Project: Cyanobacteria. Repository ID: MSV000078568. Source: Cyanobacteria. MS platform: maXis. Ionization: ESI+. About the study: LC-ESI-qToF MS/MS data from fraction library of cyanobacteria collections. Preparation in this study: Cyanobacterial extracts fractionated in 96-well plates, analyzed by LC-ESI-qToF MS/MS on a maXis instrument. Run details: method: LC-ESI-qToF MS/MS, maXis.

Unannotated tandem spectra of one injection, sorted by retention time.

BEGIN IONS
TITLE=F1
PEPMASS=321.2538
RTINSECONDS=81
105.944 7
162.974 67
164.970 10
178.070 8
180.984 22
182.979 7
200.986 7
203.997 7
209.154 7
214.000 7
240.988 100
241.981 8
242.930 7
242.972 8
243.094 10
244.978 8
246.117 10
304.899 7
END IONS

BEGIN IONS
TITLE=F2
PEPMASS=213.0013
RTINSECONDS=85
97.994 17
99.990 11
102.932 8
107.000 51
116.004 13
135.052 12
135.981 8
137.001 100
137.996 8
146.007 76
147.000 14
158.022 8
167.144 7
168.072 9
169.015 9
176.009 22
177.004 9
199.101 9
END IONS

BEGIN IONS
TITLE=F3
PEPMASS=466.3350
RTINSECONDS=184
159.116 5
199.150 8
209.132 6
211.150 4
213.162 8
227.143 8
231.176 4
319.242 5
320.247 6
337.254 24
338.256 12
412.287 100
413.287 38
430.296 73
431.299 16
432.305 6
448.304 19
449.307 7
END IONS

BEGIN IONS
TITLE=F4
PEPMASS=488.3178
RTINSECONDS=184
140.068 25
193.051 27
208.792 35
265.142 26
327.149 31
337.251 42
373.046 33
400.299 37
407.973 33
413.267 100
414.269 46
415.263 49
417.080 39
446.159 33
469.269 31
470.285 61
471.296 36
472.300 29
END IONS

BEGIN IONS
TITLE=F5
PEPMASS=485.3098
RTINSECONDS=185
151.073 33
224.132 37
227.149 42
233.166 32
326.912 30
347.254 32
349.904 38
367.654 34
377.244 34
384.074 30
412.273 45
413.261 100
421.849 36
443.209 38
448.304 50
462.066 39
468.322 30
470.299 53
END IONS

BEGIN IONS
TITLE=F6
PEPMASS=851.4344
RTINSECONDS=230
175.996 5
226.954 5
303.122 5
422.937 6
437.193 100
438.196 15
439.190 10
440.091 3
440.203 7
456.854 5
478.762 6
546.714 6
547.790 7
553.768 7
583.988 6
766.705 5
809.062 5
809.589 5
END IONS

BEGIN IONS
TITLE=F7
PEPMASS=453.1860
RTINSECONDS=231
156.891 85
222.936 75
237.109 61
250.835 71
263.059 100
264.064 73
293.208 63
294.935 59
341.228 76
342.218 63
373.119 73
373.246 59
375.171 75
450.284 63
END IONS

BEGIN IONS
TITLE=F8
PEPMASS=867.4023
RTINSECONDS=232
220.932 7
327.048 5
362.876 6
379.164 6
400.315 6
437.196 16
453.166 100
453.249 6
454.168 29
455.167 15
507.754 5
646.032 6
662.024 5
687.374 5
690.335 5
765.047 5
793.418 6
801.737 5
END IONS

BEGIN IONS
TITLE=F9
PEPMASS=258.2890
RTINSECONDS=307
111.153 59
112.116 47
119.931 32
142.122 31
147.117 42
150.951 35
152.114 50
154.940 33
162.972 37
176.927 44
178.948 58
179.960 78
184.030 44
190.169 73
207.164 31
210.752 36
233.057 41
256.266 100
END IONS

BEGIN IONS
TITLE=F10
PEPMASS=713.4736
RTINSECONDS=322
90.976 100
220.929 77
409.679 83
543.991 87
570.305 94
572.827 89
602.221 98
607.253 92
613.467 81
624.773 89
634.044 79
END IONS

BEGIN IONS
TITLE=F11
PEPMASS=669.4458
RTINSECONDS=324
226.952 100
237.130 52
250.183 58
286.102 57
308.129 51
338.260 68
362.217 62
443.137 52
492.573 47
515.877 47
538.061 50
557.277 60
578.691 47
587.813 50
588.885 52
602.114 50
613.807 60
662.536 49
END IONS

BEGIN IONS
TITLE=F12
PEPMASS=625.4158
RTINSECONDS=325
149.003 65
215.876 75
277.099 69
284.925 63
297.178 61
309.861 70
339.195 55
341.210 63
344.840 55
364.736 100
371.921 65
469.096 61
486.878 65
513.394 59
573.127 63
601.186 55
618.055 58
623.286 65
END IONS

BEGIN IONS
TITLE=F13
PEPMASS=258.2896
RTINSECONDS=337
68.937 43
101.009 57
156.139 50
162.974 62
164.985 52
168.989 40
171.998 40
178.947 47
181.850 61
191.065 43
196.127 49
197.137 41
202.162 42
211.235 59
213.994 61
240.273 41
256.262 100
256.304 64
END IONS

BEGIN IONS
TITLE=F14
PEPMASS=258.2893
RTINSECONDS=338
100.103 65
109.104 56
133.100 73
141.021 62
141.054 66
142.812 65
149.025 75
149.071 79
158.922 56
161.137 55
181.083 59
197.976 58
202.125 83
207.177 65
214.912 65
215.061 56
232.929 76
256.262 100
END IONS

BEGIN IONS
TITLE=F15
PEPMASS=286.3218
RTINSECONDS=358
135.054 33
173.130 37
177.987 38
220.934 23
228.958 46
230.074 38
239.998 37
240.881 30
243.147 37
252.205 38
253.195 45
268.272 38
268.294 32
269.214 29
284.295 100
END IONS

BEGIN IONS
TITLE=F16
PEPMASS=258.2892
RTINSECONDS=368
96.100 14
97.099 11
127.119 12
132.994 14
147.110 12
151.111 14
164.962 15
170.013 12
171.016 13
189.160 12
197.984 15
207.175 14
234.146 17
238.149 11
240.276 12
243.020 15
256.260 13
256.298 100
END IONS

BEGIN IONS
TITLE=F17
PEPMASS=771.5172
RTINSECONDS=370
257.067 42
282.963 43
283.017 39
371.173 100
394.135 51
412.872 39
418.886 43
428.872 44
430.918 39
444.798 43
450.761 50
475.150 39
495.444 42
503.141 48
599.080 43
617.219 56
620.809 52
622.834 52
END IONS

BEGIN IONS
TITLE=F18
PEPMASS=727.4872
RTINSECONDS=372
133.983 75
135.013 80
219.211 69
220.935 80
245.131 69
314.217 71
555.545 66
589.702 65
590.287 82
604.823 65
609.835 65
631.412 68
641.060 66
663.792 71
718.301 71
724.497 97
725.418 100
725.906 94
END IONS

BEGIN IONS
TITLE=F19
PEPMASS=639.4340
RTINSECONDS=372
166.083 51
188.922 52
246.120 57
257.134 65
283.975 58
298.893 48
301.178 48
306.127 57
337.101 100
344.885 49
359.254 56
361.233 66
372.167 54
375.090 49
451.878 54
486.866 61
504.603 57
549.827 57
END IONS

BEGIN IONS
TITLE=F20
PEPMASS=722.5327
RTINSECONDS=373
165.090 61
177.107 61
226.217 86
291.225 64
344.870 66
397.204 60
429.820 59
430.910 69
434.292 73
435.284 54
493.554 56
568.833 67
574.834 74
610.337 61
641.282 100
643.244 76
690.054 64
697.424 63
END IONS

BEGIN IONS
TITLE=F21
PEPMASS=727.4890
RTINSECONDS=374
111.042 69
216.910 67
324.896 91
403.280 91
421.065 76
434.861 67
563.836 100
600.801 90
606.096 79
608.426 91
637.663 78
643.355 83
668.214 76
668.940 81
724.164 71
724.510 67
725.023 74
725.574 71
END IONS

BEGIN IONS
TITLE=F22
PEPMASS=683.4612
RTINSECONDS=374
186.080 36
227.122 40
244.017 43
262.085 40
341.030 36
362.884 40
418.882 46
489.143 38
550.841 37
597.335 43
599.314 42
606.331 46
607.719 40
616.834 37
626.804 41
638.271 44
668.065 38
680.486 100
END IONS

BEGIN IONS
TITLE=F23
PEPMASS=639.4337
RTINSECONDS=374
170.093 89
220.935 76
229.006 75
232.926 89
241.073 76
244.138 96
249.145 75
257.083 80
260.233 84
271.146 76
286.837 78
319.844 73
357.152 84
466.527 80
468.842 100
554.930 93
582.311 71
603.043 73
END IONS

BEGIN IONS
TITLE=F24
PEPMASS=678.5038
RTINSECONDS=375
118.124 67
136.053 100
201.068 82
220.938 73
226.954 78
264.964 78
386.782 71
437.433 87
535.032 75
544.822 84
597.330 60
602.300 80
617.343 75
624.843 65
661.569 82
662.438 60
END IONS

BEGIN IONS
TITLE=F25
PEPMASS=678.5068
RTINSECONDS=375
133.084 53
153.130 52
205.158 56
247.207 100
279.093 64
299.929 49
335.255 52
347.180 52
382.827 66
405.268 60
496.885 59
540.890 49
557.300 52
565.922 52
575.106 55
653.225 59
661.439 77
668.672 67
END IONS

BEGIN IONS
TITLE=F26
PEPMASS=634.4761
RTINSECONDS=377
155.074 61
205.090 65
215.023 63
226.953 79
230.116 63
247.200 100
297.048 58
303.188 56
335.255 59
349.268 58
363.882 68
367.143 56
375.191 56
475.259 61
497.773 59
532.843 72
569.146 62
632.202 66
END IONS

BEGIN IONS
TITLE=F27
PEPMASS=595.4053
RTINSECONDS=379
155.071 61
200.093 31
226.942 31
227.131 34
244.133 33
303.139 37
313.211 56
331.176 39
398.835 33
470.252 37
473.170 38
496.836 31
497.879 41
509.269 100
511.282 31
590.281 30
592.436 48
593.433 31
END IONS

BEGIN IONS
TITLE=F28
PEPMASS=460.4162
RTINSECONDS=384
126.071 60
134.093 40
156.080 37
177.107 37
186.113 37
188.062 43
199.095 47
218.140 41
268.878 39
286.921 43
315.177 100
319.911 39
337.157 94
353.176 45
419.189 43
422.213 38
440.331 34
453.767 46
END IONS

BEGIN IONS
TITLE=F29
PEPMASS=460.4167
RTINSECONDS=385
127.036 34
134.096 32
144.102 38
181.003 41
217.109 32
219.098 100
237.940 30
240.980 30
244.973 34
306.176 37
330.893 35
337.169 31
377.233 30
388.031 30
394.009 30
423.330 30
431.663 30
454.853 30
END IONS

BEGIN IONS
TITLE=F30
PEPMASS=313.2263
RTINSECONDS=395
112.114 71
115.085 81
173.170 80
201.020 86
208.082 100
221.151 73
229.066 66
232.058 70
235.132 90
240.989 63
248.047 88
271.164 64
271.249 66
271.315 63
283.034 63
288.930 64
311.148 81
311.171 78
END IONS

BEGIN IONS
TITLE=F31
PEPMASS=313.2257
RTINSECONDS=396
122.105 59
149.059 71
151.031 60
165.156 68
226.969 65
231.913 72
247.245 60
248.998 63
249.915 68
261.280 59
271.161 90
271.266 57
273.183 72
275.144 66
281.920 62
284.865 78
308.052 57
311.202 100
END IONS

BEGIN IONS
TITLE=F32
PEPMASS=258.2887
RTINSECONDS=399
111.081 62
145.120 58
152.985 58
173.141 64
178.945 68
179.964 80
189.166 77
205.989 56
218.004 62
239.160 55
241.143 65
256.187 61
256.268 100
END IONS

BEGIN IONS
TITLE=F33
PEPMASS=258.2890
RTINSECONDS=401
97.101 66
132.105 57
138.867 56
142.115 64
162.974 59
176.054 74
176.956 63
178.987 60
179.963 69
189.166 66
191.172 64
210.038 100
215.975 56
219.936 57
228.191 61
236.946 71
237.931 73
238.093 64
END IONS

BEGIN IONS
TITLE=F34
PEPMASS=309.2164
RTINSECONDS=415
140.917 53
141.090 51
163.030 56
198.136 53
221.146 61
230.249 70
238.930 67
242.815 54
243.914 51
267.197 54
276.152 67
279.156 71
285.167 53
289.113 52
297.096 59
307.158 100
307.190 89
307.225 82
END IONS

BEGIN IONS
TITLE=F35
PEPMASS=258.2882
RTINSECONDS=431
97.107 52
113.056 41
125.080 46
137.092 41
165.161 71
169.981 43
170.930 52
173.993 45
179.968 51
189.170 56
203.136 54
207.181 49
210.030 49
217.135 43
217.200 51
240.288 42
255.213 49
256.261 100
END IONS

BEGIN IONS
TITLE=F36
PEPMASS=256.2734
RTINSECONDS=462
95.082 84
123.076 77
123.120 82
135.116 81
157.123 79
183.043 72
184.906 81
189.160 79
191.147 70
203.894 72
205.081 81
214.134 95
214.912 79
215.093 88
219.134 72
233.047 74
238.102 79
251.860 100
END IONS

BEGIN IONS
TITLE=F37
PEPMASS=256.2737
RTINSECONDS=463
49.934 95
88.951 68
109.108 88
131.087 89
139.108 63
141.958 96
142.077 72
163.152 79
163.882 79
172.918 75
173.133 70
177.176 88
195.134 58
214.912 100
240.279 68
241.140 63
END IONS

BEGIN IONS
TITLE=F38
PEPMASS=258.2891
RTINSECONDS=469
133.104 11
145.102 22
168.844 11
173.068 13
184.971 11
187.151 13
188.974 16
189.158 11
197.025 12
198.133 14
213.035 15
225.209 12
229.190 12
232.923 14
238.256 11
240.276 14
256.149 12
256.265 100
END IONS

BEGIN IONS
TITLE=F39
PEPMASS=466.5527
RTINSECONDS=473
155.005 80
252.139 78
262.933 94
264.938 78
285.870 92
294.935 70
330.897 82
332.927 86
345.218 72
395.144 74
418.915 82
421.768 80
425.163 80
435.351 84
443.850 94
463.223 92
464.556 100
END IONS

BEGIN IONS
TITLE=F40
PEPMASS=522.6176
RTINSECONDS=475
155.099 98
159.970 88
185.188 82
214.927 68
235.136 84
254.911 66
255.907 71
270.319 82
404.908 73
413.288 68
433.782 100
477.809 88
498.485 84
501.072 62
508.495 62
519.286 70
520.335 64
END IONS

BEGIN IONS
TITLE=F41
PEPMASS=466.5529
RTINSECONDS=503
177.165 71
182.116 62
195.094 63
213.110 54
242.288 68
246.976 69
270.319 54
297.837 60
312.012 53
329.172 59
330.933 100
332.949 59
351.309 59
351.872 66
390.218 57
460.772 54
463.276 87
464.298 60
END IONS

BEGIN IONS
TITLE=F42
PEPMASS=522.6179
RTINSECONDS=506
152.936 77
224.070 71
226.978 73
238.905 81
248.129 100
270.307 77
323.728 83
326.901 81
346.899 90
450.791 77
457.710 75
458.954 71
481.300 81
499.177 92
503.432 75
506.572 79
519.400 71
520.421 85
END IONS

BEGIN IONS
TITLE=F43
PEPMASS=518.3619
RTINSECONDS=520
177.107 40
243.948 48
251.153 41
268.868 56
270.317 43
271.331 42
291.163 40
403.851 54
406.250 54
421.848 40
437.354 49
451.141 42
477.352 48
479.180 43
511.258 54
515.382 87
516.349 100
516.491 43
END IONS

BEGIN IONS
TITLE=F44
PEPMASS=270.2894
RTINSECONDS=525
195.241 100
200.149 71
207.212 90
211.197 80
224.150 98
225.221 92
225.813 86
233.844 80
236.206 94
246.148 96
251.183 98
252.208 86
259.043 82
END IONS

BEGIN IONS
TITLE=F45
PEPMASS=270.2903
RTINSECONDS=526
119.913 89
140.950 74
171.920 90
195.141 68
209.085 61
215.143 100
215.192 71
216.781 63
225.224 64
255.130 60
END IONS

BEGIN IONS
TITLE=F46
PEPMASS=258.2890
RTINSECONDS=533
125.999 57
139.109 51
144.000 55
149.906 65
152.046 48
158.927 52
173.089 55
175.113 47
176.129 57
181.148 48
187.053 45
191.068 53
191.087 45
219.208 45
220.214 46
227.116 45
233.206 47
256.258 100
END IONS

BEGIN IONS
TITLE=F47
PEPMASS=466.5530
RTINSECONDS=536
104.109 82
194.930 87
195.219 100
207.016 64
226.948 82
236.004 77
242.288 87
243.287 64
244.966 82
270.324 79
284.321 84
334.308 80
356.220 77
359.258 86
413.188 75
425.138 70
433.177 64
463.778 80
END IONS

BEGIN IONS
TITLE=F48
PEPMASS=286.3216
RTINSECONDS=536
146.119 12
165.123 6
167.819 7
168.059 6
174.958 7
186.096 7
199.151 7
220.282 7
220.935 15
233.163 10
234.146 9
268.304 7
284.296 100
END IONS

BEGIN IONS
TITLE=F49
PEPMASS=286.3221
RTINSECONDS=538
70.040 7
97.103 6
100.077 5
123.116 7
130.123 5
144.136 5
157.101 6
167.139 6
201.984 5
216.933 8
220.935 5
225.221 5
226.178 5
268.294 6
284.203 5
284.294 100
END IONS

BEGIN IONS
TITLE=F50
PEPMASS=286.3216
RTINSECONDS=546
98.902 29
113.060 28
129.873 19
172.043 23
200.124 27
220.941 22
241.088 19
250.173 22
272.030 22
284.227 20
284.296 100
284.351 57
END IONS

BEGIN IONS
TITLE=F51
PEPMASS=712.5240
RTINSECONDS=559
90.988 13
158.967 16
200.950 14
357.208 13
388.859 15
430.332 13
446.386 14
446.920 15
536.460 100
537.472 35
537.539 13
538.464 17
539.469 20
576.858 13
578.480 13
632.492 17
679.714 14
701.702 15
END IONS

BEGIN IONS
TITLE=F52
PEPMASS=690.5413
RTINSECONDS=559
200.947 7
226.247 7
226.955 12
238.252 10
252.267 30
257.268 8
270.275 29
271.283 7
288.285 7
430.918 8
450.478 7
478.462 10
479.464 12
496.467 45
497.472 13
514.482 100
515.485 14
604.548 7
END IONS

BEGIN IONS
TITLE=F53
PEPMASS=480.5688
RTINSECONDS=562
133.176 74
149.069 70
158.960 74
219.904 76
231.286 98
254.286 65
335.331 83
350.842 69
381.290 69
433.239 91
441.305 76
446.832 81
464.523 100
478.148 65
478.498 96
478.540 67
479.058 67
END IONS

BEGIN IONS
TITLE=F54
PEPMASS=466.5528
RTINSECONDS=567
135.054 73
158.965 64
215.263 65
220.929 64
242.276 100
252.879 67
270.327 76
324.824 67
327.934 73
370.774 73
374.813 59
426.300 73
433.264 90
451.434 57
463.273 79
END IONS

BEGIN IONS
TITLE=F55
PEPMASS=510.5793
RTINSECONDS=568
185.134 12
248.973 9
252.879 9
254.282 9
256.269 12
258.268 8
282.315 14
286.307 9
287.305 9
308.895 9
352.399 9
373.158 10
397.263 9
400.805 10
442.874 9
492.560 9
507.321 17
508.545 100
END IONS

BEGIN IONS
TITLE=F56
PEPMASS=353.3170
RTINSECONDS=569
117.073 77
158.964 85
220.932 65
229.196 83
273.154 100
279.070 75
281.693 85
295.281 85
324.907 83
END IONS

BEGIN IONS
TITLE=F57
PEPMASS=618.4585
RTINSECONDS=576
253.290 70
263.120 100
294.932 70
333.275 72
357.182 91
432.684 87
444.886 81
450.377 83
465.074 66
483.297 91
495.488 72
518.846 79
531.080 75
573.975 66
615.386 75
615.539 79
616.478 72
END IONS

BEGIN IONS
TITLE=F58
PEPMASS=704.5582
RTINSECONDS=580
141.019 6
226.950 9
252.270 12
258.244 8
270.281 16
362.930 12
430.913 11
432.908 4
492.476 4
493.480 4
498.892 8
510.487 35
511.490 15
528.498 100
529.500 30
530.510 7
686.520 13
687.518 5
END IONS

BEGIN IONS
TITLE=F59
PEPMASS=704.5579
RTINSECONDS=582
158.968 4
198.147 5
226.951 13
252.268 19
258.241 8
263.143 4
270.280 20
430.918 8
492.482 4
510.489 37
511.491 10
528.500 100
529.449 4
529.500 28
530.509 9
566.889 4
686.523 7
687.519 5
END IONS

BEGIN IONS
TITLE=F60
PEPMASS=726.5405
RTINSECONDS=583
226.949 11
298.270 8
320.869 7
322.866 8
427.052 7
456.875 9
505.305 9
510.157 9
510.499 8
526.829 7
550.481 100
551.486 42
554.228 9
592.818 8
593.463 7
685.426 14
710.201 7
723.609 9
END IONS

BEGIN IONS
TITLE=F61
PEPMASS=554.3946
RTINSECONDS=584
117.093 71
226.951 62
254.146 62
266.911 66
340.362 74
418.907 55
421.085 60
434.251 56
493.568 54
508.538 54
514.924 51
543.866 51
551.633 100
551.930 57
552.360 96
552.387 55
552.644 99
552.870 76
END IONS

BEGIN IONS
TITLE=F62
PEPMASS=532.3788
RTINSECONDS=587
115.113 10
146.093 13
226.950 15
245.128 10
294.942 9
377.217 10
390.741 10
397.231 10
458.506 15
465.216 15
502.432 13
521.366 9
526.162 12
529.322 14
529.360 21
529.815 15
530.401 12
530.527 100
END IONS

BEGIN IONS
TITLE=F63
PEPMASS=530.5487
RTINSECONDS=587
144.077 77
200.978 74
214.052 61
226.966 85
276.159 56
326.912 61
334.184 65
392.762 70
393.216 83
395.729 58
397.222 65
402.804 68
463.364 56
521.867 53
527.382 100
528.406 52
528.570 56
529.010 62
END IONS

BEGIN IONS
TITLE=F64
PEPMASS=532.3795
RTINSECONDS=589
165.059 12
221.136 10
226.945 19
232.128 12
394.326 11
412.452 13
462.773 10
465.210 18
494.829 11
495.314 13
521.363 19
521.867 18
529.408 12
529.692 10
529.838 18
529.880 17
530.378 10
530.527 100
END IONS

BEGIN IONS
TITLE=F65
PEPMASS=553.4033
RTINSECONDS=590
140.995 47
150.067 29
199.095 28
326.743 33
341.225 33
427.296 34
483.832 29
492.314 33
492.540 33
508.544 100
538.921 29
543.389 30
550.601 93
550.635 69
551.337 62
551.411 37
551.631 77
551.902 38
END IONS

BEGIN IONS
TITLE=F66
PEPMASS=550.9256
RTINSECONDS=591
118.096 47
185.131 44
231.195 43
320.866 54
418.871 49
447.329 49
466.244 46
481.262 47
482.769 52
492.556 100
515.788 49
533.088 47
542.892 48
547.344 46
548.182 43
548.383 43
549.306 58
549.352 49
END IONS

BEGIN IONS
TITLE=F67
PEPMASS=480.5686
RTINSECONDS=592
172.989 44
199.028 51
226.948 52
242.924 45
249.265 44
283.178 48
288.924 47
327.996 59
334.003 46
343.224 52
345.903 53
371.152 48
379.083 68
441.958 51
443.859 49
477.236 52
478.540 100
478.998 47
END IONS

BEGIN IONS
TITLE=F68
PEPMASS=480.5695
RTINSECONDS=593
140.141 78
203.014 83
205.966 66
295.167 62
345.240 67
351.196 100
377.395 67
426.501 66
472.356 71
477.330 60
477.439 71
END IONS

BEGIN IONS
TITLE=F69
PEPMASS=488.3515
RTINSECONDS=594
188.100 44
216.915 39
221.133 42
224.111 48
226.950 39
308.908 44
333.275 47
351.189 48
354.889 43
356.201 47
417.153 37
442.183 37
477.337 48
477.839 44
485.283 100
485.337 60
485.787 63
486.506 64
END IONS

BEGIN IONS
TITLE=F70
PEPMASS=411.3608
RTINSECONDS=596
158.193 78
189.870 67
215.064 95
220.104 97
232.279 82
233.199 100
234.917 72
251.021 88
271.043 75
328.165 82
343.131 70
354.100 68
369.231 82
405.104 83
405.970 72
408.138 93
409.251 70
409.437 73
END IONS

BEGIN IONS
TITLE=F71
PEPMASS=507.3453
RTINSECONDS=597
165.010 64
227.962 63
254.287 63
282.311 100
287.325 69
374.169 64
444.194 73
447.362 80
474.331 67
476.444 64
492.543 92
499.354 76
499.977 68
504.531 84
504.804 65
505.519 100
505.662 77
505.828 73
END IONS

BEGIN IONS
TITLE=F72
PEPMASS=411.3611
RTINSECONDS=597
79.015 74
125.981 66
210.997 71
216.921 78
224.245 71
252.878 89
332.672 66
346.272 68
356.156 66
373.334 68
381.251 65
391.753 85
393.740 82
395.171 91
401.200 75
406.126 66
409.227 100
409.349 66
END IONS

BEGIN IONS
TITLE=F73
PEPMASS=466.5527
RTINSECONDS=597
129.004 88
176.015 85
181.030 88
185.890 96
197.982 88
242.278 75
270.313 79
279.007 85
298.153 75
321.654 79
328.894 81
403.811 77
415.062 96
426.258 79
451.222 77
463.274 88
463.784 100
464.317 88
END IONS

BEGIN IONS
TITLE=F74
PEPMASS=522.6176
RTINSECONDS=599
175.139 29
184.886 47
252.875 32
270.317 100
271.319 75
288.927 34
305.921 32
320.867 75
373.150 32
409.486 35
410.481 36
427.295 38
436.797 30
465.551 32
475.997 32
484.580 30
495.577 32
520.306 45
END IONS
